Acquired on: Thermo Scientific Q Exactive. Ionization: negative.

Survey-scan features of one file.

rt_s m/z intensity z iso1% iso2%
828 230.007 4.0e5 - - -
828 288.060 3.5e5 - - -
828 297.060 3.1e5 - - -
828 337.945 2.7e5 - - -
828 204.986 2.5e5 - - -
828 357.047 2.5e5 - - -
828 341.015 1.9e5 - - -
828 152.995 1.7e5 - - -
828 154.122 1.5e5 - - -
828 349.981 1.5e5 - - -
828 481.962 1.4e5 - - -
828 145.098 1.4e5 - - -
828 230.991 1.3e5 - - -
830 410.002 8.4e5 - - -
830 172.001 6.0e5 - - -
830 295.994 4.6e5 - - -
830 507.979 3.6e5 - - -
830 299.989 3.2e5 - - -
830 335.065 2.8e5 - - -
830 379.144 2.5e5 - - -
830 353.077 2.1e5 - - -
830 577.942 2.0e5 - - -
830 412.000 1.8e5 - - -
830 605.955 1.7e5 - - -
830 367.938 1.5e5 - - -
830 393.971 1.2e5 - - -
831 112.937 7.6e5 - - -
831 252.039 7.1e5 1 12 -
831 272.065 6.7e5 - - -
831 365.940 5.9e5 - - -
831 397.966 4.4e5 - - -
831 370.042 3.3e5 - - -
831 169.986 2.9e5 - - -
831 463.916 2.2e5 - - -
831 285.086 2.1e5 - - -
831 438.993 1.4e5 - - -
831 411.981 1.3e5 - - -
833 134.943 7.5e5 - - -
833 359.043 5.9e5 - - -
833 495.943 2.5e5 - - -
833 457.020 2.4e5 - - -
833 230.923 1.8e5 - - -
833 435.921 1.7e5 - - -
833 248.870 1.4e5 - - -
833 247.093 1.2e5 - - -
834 157.056 8.6e5 1 20 36
834 646.875 7.6e5 1 18 38
834 304.115 5.6e5 1 13 -
834 256.947 4.8e5 - - -
834 159.965 4.5e5 - - -
834 650.852 3.1e5 - - -
834 604.864 3.1e5 - - -
834 97.977 3.0e5 - - -
834 342.070 3.0e5 1 30 -
834 143.970 2.9e5 - - -
834 328.900 2.8e5 - - -
834 208.962 2.7e5 - - -
834 744.852 2.6e5 - - -
834 454.918 2.3e5 - - -
834 184.092 2.2e5 - - -
834 786.788 1.9e5 - - -
834 301.947 1.8e5 - - -
834 352.731 1.8e5 - - -
834 882.764 1.8e5 - - -
834 366.924 1.7e5 - - -
834 681.986 1.4e5 - - -
834 440.048 1.4e5 - - -
834 388.911 1.4e5 - - -
834 412.907 1.3e5 - - -
834 314.005 1.2e5 - - -
836 550.877 9.8e5 1 11 49
836 588.833 8.8e5 1 14 40
836 686.810 8.5e5 1 15 48
836 648.852 7.0e5 - - -
836 212.957 6.8e5 - - -
836 354.925 6.2e5 - - -
836 302.533 5.6e5 - - -
836 110.985 4.4e5 - - -
836 784.787 4.3e5 - - -
836 742.006 3.6e5 - - -
836 356.940 3.6e5 - - -
836 779.962 3.1e5 - - -
836 299.002 2.6e5 - - -
836 289.995 2.0e5 - - -
836 117.928 1.7e5 - - -
836 255.096 1.5e5 - - -
836 338.929 1.5e5 - - -
836 330.898 1.4e5 - - -
836 884.759 1.4e5 - - -
836 356.922 1.3e5 - - -
836 306.939 1.3e5 - - -
836 139.976 1.2e5 - - -
836 172.985 1.2e5 - - -
838 137.996 5.5e5 - - -
838 444.032 4.5e5 - - -
838 526.823 3.6e5 - - -
838 252.892 2.7e5 - - -
838 350.869 2.6e5 - - -
838 394.859 2.6e5 - - -
838 492.836 2.3e5 - - -
